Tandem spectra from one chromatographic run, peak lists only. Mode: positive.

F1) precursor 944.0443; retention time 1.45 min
strong (>30%): 175.1162 383.0873 497.8053 561.9223 598.4442 622.9986 637.7380 642.7281 643.9850 673.8313 689.7368 690.2073 734.7803 757.7706 761.5844 828.2247 836.9702 839.4073 846.4273 868.0027 937.7130 941.0616
medium (5-30%): 139.9031 144.9341 733.7719 745.1307 758.8940 780.2809

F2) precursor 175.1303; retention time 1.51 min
strong (>30%): 97.0644 98.0964 99.0785 113.0189 113.0613 115.9767 126.9467 129.0360 129.1174 131.0026 138.0730 141.0848 145.0599 149.0150 153.0527 156.1059 158.0013 158.1139 161.1285 173.0733
medium (5-30%): 162.0544
weak (<5%): 78.9265

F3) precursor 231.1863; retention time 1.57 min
strong (>30%): 117.9374 118.9510 132.1036 145.0433 146.9766 155.0040 164.0417 186.1724 190.9675 203.1867 207.9717 229.0189 229.1424

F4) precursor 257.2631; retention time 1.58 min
strong (>30%): 239.1465
medium (5-30%): 118.9944 136.0899 139.9832 152.8240 177.1659 192.9729 194.0941 195.0657 212.9924 223.0441 236.1112 240.1573 247.0634

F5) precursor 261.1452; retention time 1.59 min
strong (>30%): 112.0312 133.1052 146.9924 158.9962 162.9070 167.1044 185.0771 185.0961 188.0727 200.1150 220.0703 227.1617 244.1228 259.1124
medium (5-30%): 226.7539

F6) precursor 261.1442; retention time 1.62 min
strong (>30%): 90.9753 123.1172 127.0858 131.0012 132.0053 132.1082 144.9929 149.0126 150.9208 155.9519 167.8434 174.9873 179.0728 200.1993 203.0448 209.1155 212.0206 216.1436 220.0789 221.0957 233.0813 241.1620 243.1565 244.1256 245.1185 253.0709 259.0748 259.1762
medium (5-30%): 120.8905 259.1122

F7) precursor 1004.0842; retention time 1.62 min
strong (>30%): 463.9075 658.9440 788.3402 804.9211 834.0195 943.9907
medium (5-30%): 143.8450 235.1001 471.0630 474.9367 552.9437 563.9245 617.9080 797.2945 806.4350 841.7328 844.3909 855.8273 921.9902 944.0597 945.0295 946.9747 949.5547 973.0380
weak (<5%): 134.1172 366.7159 593.6345

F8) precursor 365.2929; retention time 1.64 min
strong (>30%): 103.0556 115.9553 123.9222 150.9135 159.0312 160.1323 161.1387 181.0837 211.0191 217.0925 221.1489 232.1525 259.1153 267.0393 283.7945 284.9059 295.1987 324.0990 332.2609 360.2318

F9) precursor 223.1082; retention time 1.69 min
strong (>30%): 93.9797 109.0993 128.0567 128.9809 141.9607 146.0491 149.0173 161.0022 174.9924 176.0391 181.0621 182.9738 184.0013 185.2257 187.0884 188.1487 190.0644 192.0394 199.0603 200.9432 207.0770 207.0999 207.1332 207.1801 211.0189 213.0764 220.9594 221.0846 221.1280 221.1961
medium (5-30%): 95.0437 180.8747

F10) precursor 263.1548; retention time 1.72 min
strong (>30%): 261.1319
medium (5-30%): 103.0519 142.0225 142.9703 169.0185 183.1005 188.0739 189.0864 197.9362 227.1254 229.0158 235.0878

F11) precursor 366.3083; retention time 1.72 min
strong (>30%): 97.0683 131.0763 138.0614 146.9911 155.0511 160.1330 202.0931 232.1537 239.1513 273.2244 276.0211 291.0828 318.8468 327.0507
medium (5-30%): 276.0839 304.2563 307.0257

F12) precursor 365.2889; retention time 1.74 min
strong (>30%): 127.0880 142.1221 144.9641 160.1311 195.0684 232.1556 234.9169 251.1181 275.2181 276.9078 283.1216 285.2889 286.9923 305.0204 309.1039 322.9643 344.1770 346.9516 349.1867 360.0430 363.1878 363.2607

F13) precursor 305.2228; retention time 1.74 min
strong (>30%): 113.0634 119.0682 142.9394 217.0837 248.0622 253.1215 287.2857 289.1472 302.9490 303.1949 303.2317
medium (5-30%): 276.8978

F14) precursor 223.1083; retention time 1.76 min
strong (>30%): 104.9981 108.0585 127.1599 131.0081 134.0781 136.8506 138.0592 141.9602 149.0054 151.0040 152.9717 163.1025 163.9551 171.1598 180.0302 180.9473 181.9767 182.9794 183.9849 195.9423 199.0747 205.9305 207.1002 214.1937
medium (5-30%): 117.0508 181.9230 221.1343

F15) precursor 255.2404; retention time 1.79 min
strong (>30%): 112.0270 131.0036 136.0742 161.0303 174.9691 196.1598 208.0982 211.2044 237.0787 237.2232 238.2292 239.1481 240.1551
medium (5-30%): 163.0366 212.2295 229.7576 235.0241 253.1440

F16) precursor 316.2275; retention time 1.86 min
strong (>30%): 95.0516 118.9901 159.0789 166.0383 199.1757 216.1256 223.1749 226.9965 228.8442 251.0898 256.0715 259.0801 259.1698 273.1554 277.2192 285.1109 289.0594 297.0275
medium (5-30%): 199.1953 227.0175

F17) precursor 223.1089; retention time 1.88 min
strong (>30%): 131.0034 160.9290 212.0610 216.1142
medium (5-30%): 127.8632

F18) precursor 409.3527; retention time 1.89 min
strong (>30%): 102.0902 125.0616 133.8522 163.0389 172.0591 177.0890 189.1137 201.8640 218.1790 225.1204 241.0322 265.1338 324.9414 369.2392 370.1996 373.2615 382.2090 394.1581 397.6624 407.1090
medium (5-30%): 127.1306

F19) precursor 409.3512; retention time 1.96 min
strong (>30%): 110.0661 110.0995 129.9691 142.1221 213.1086 276.2195 291.1236 321.1288 349.2687 351.1270 365.2008 399.6971 407.0939
medium (5-30%): 116.0689 191.0288 193.0448 200.1656 218.1757 272.9318 328.9971 343.3212 351.0972 354.1391 390.2133 394.6998

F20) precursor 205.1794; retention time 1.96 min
strong (>30%): 96.9958 97.0762 120.1128 124.0952 129.1101 138.1206 143.1299 145.0912 151.0749 160.1324 160.9670 167.0734 167.1442 168.1142 199.1083 199.1785 202.8748 203.0959
medium (5-30%): 145.9362 178.8120 199.2207

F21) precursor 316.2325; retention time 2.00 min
strong (>30%): 99.0488 119.0834 123.1182 131.9161 142.9751 159.0212 160.1323 199.1813 216.0763 216.1189 221.1164 222.2008 247.0134 284.0266

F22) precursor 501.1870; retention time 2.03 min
strong (>30%): 120.0736 131.0035 136.9740 137.0695 175.1137 181.0490 181.9525 185.0824 186.0909 195.0713 197.0832 219.7661 220.0052 221.0839 239.1267 240.9705 245.8388 250.0944 257.1075 258.9905 276.1236 297.1236 299.1371 303.1258 315.1195 317.0088 325.2394 335.1657 369.1208 408.0718 422.8853 427.6664 445.1219 455.2556 461.3051 481.2113

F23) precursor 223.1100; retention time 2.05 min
strong (>30%): 90.9733 107.9881 115.0548 123.0421 124.8500 131.0672 133.9904 141.9513 149.0271 149.0757 153.0429 162.0038 167.1042 169.0857 176.0180 178.9662 180.9873 182.9792 187.0585 187.0966 188.0697 189.0699 191.1057 192.0781 193.0695 200.0219 201.0138 202.0959 207.0370 211.0537 221.0802 221.1083

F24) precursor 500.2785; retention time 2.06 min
strong (>30%): 182.0759 193.0225 209.0492 212.0929 219.0615 222.0732 258.8238 260.9991 268.1331 273.1125 285.1617 301.1297 303.1187 331.0938 336.2303 339.0826 343.0998 359.2353 366.3234 379.0742 407.0953 407.2077 410.4993 438.1208 441.1126 459.1745 461.2066 462.3398 479.2921 479.5012 480.2423 483.0944 488.2256 497.6721 497.7742 498.2494

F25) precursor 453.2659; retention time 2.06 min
strong (>30%): 110.0715 214.1120 215.1411 216.1201 235.0206 257.0883 266.1165 267.0816 270.1082 272.2055 295.1405 341.2334 365.1816 388.6889 391.1847 433.1655 439.2421 450.1869
medium (5-30%): 251.0897 255.0724 283.1518 297.1371 327.0218 380.9247 406.9909

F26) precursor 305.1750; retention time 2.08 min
strong (>30%): 123.0412 137.0595 171.1076 184.1143 189.2231 189.9931 207.0771 247.1728 256.0236 270.1017 273.1148 274.1179 285.1343 285.2755 287.0226
medium (5-30%): 112.0268 122.0353 138.1315 138.1526 145.9650 149.0587 158.0914 172.0930 184.0738 186.7756 198.9734 204.7640 207.8998 241.0291 257.0755 299.0475 302.3292 303.1394

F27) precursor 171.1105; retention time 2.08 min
strong (>30%): 101.0253 111.0033 123.0818 124.1195 130.9624 141.0588 144.1049 150.9330 155.1100 162.1760 169.0518 169.1167
medium (5-30%): 111.8394

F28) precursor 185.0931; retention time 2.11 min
strong (>30%): 93.0329 95.0205 105.9361 107.0471 110.9950 111.0432 113.9624 114.9695 125.0591 132.0807 141.9595 142.9655 149.0976 151.0381 162.1051 165.0959 170.0601 183.0708 183.0977
medium (5-30%): 145.9626

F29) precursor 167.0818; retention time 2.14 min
strong (>30%): 98.9676 100.0216 111.0075 121.9716 122.0353 142.0675 148.0376 149.9664
medium (5-30%): 126.0313 126.9489 151.0944
weak (<5%): 154.1330

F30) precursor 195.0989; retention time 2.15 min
strong (>30%): 108.0832 133.0660 138.0685 151.1115 151.9984 154.0737 164.9809 170.9722 179.0621 179.0941 179.1127 186.1125

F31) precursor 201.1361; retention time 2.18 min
strong (>30%): 95.0859 124.0863 134.8326 140.1051 141.1085 158.1220 159.1141 166.0922 183.0628 183.1490 184.0928
medium (5-30%): 97.9763 114.0623 123.0983 141.1416 149.0952 158.9685 160.9695 166.0717 179.0089 183.1140 199.0942

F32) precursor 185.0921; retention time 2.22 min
strong (>30%): 109.8489 109.9470 110.0409 112.0014 113.9666 124.0485 125.0617 127.0386 139.0402 141.9595 146.0995 151.0811 153.0578 154.0712 167.1066 170.0574 177.0068 183.0599 183.0868 183.1197
medium (5-30%): 139.0733

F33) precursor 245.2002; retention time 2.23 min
strong (>30%): 104.0620 116.9818 130.9691 131.0078 141.0871 143.0725 153.0945 159.0662 163.0184 169.0778 170.9737 191.0726 191.1084 196.9684 201.1435 203.1354 205.0231 207.0655 209.8267 216.0878 221.1635 227.1762 229.1150 229.1481 229.8657 243.2292
medium (5-30%): 138.8551 243.1655

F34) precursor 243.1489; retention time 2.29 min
strong (>30%): 183.1381 197.1314 241.1086
medium (5-30%): 95.9188 99.8764 113.9645 129.0676 130.0711 132.1019 132.9925 138.1011 145.0479 151.1213 159.1190 160.8003 161.1032 169.1400 173.0681 175.1135 181.0809 181.1077 184.1305 193.0114 205.1856 207.0255 210.1440 211.1751 214.0391 215.0768 224.0973 226.1037 229.1091 241.1255
weak (<5%): 166.1357

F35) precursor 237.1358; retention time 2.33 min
strong (>30%): 177.0895 212.1364
medium (5-30%): 139.9972 163.0770 185.1310 186.0470 190.0426 193.1359 199.0773 215.9212 219.0585 220.9891 221.0394 221.1104 226.0290 235.0481 235.0939 235.1763

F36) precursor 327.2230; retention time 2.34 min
strong (>30%): 75.9356 129.1037 133.0856 134.0995 136.0786 137.0553 151.1555 164.9552 170.0989 176.0047 177.1107 178.1126 193.0390 205.1228 213.1781 213.9750 215.1381 221.1441 249.1477 253.0802 265.1109 267.1302 293.1573 307.1335 312.1191 325.1577
medium (5-30%): 107.0486 110.9802 149.0999 171.1153 211.1114 237.0843 261.0756 280.1291 283.1683 289.2215

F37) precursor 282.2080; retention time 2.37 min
strong (>30%): 133.0865 145.0694 148.1004 150.0613 154.0810 181.0942 185.0824 187.1128 193.1136 215.0184 221.0332 221.0734 221.1545 224.1031 224.1329 224.9947 231.1164 234.1547 240.2601 242.1454 244.0537 245.2427 262.1961 263.1476 264.1558 265.1750 268.7393
medium (5-30%): 121.9759 239.1201 265.2729

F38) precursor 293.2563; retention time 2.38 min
strong (>30%): 160.1321 172.1763 250.0782 273.1337 277.2188 282.0876
medium (5-30%): 120.0843 123.0795 132.0600 139.0427 152.9418 153.1757 153.1930 156.0411 161.0627 179.0752 181.0754 211.1258 213.1286 249.0753 255.2342 261.1306 273.2240 274.0898 281.0424 291.0898 291.1605 291.2072

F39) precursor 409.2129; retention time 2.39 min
strong (>30%): 75.9096 110.0722 121.9759 125.0590 130.9987 166.9832 167.0629 173.0863 185.0849 195.0766 207.0999 208.1580 212.0986 219.0937 226.1695 230.2671 252.0523 261.1404 263.1413 277.1162 281.1526 284.0799 293.1198 321.1355 342.1013 349.9529 354.7268 365.1474 368.2242 373.1728 374.2461 376.6678 386.2446 393.0957 407.2004 407.6734

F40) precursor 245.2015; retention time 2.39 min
strong (>30%): 132.1043 153.0330 153.0871 157.8437 163.0108 188.1269 193.1109 194.1244 197.1276 199.1754 201.0024 202.0675 207.1514 211.1371 215.0768 217.1891 226.1336 226.1695 229.1530 243.1295
medium (5-30%): 166.9986 202.0873 212.1420 213.0706 220.0994 225.1441 229.1180
weak (<5%): 196.2206

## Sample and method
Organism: Homo sapiens
Instrument: maXis
Study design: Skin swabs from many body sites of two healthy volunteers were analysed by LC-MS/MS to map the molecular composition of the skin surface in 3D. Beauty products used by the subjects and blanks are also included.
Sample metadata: method: electrospray ionization (positive), C18 reverse phase, maXis Impact; extract: ethanol-water (1:1); material: skin swab; clinical group: healthy
Dataset: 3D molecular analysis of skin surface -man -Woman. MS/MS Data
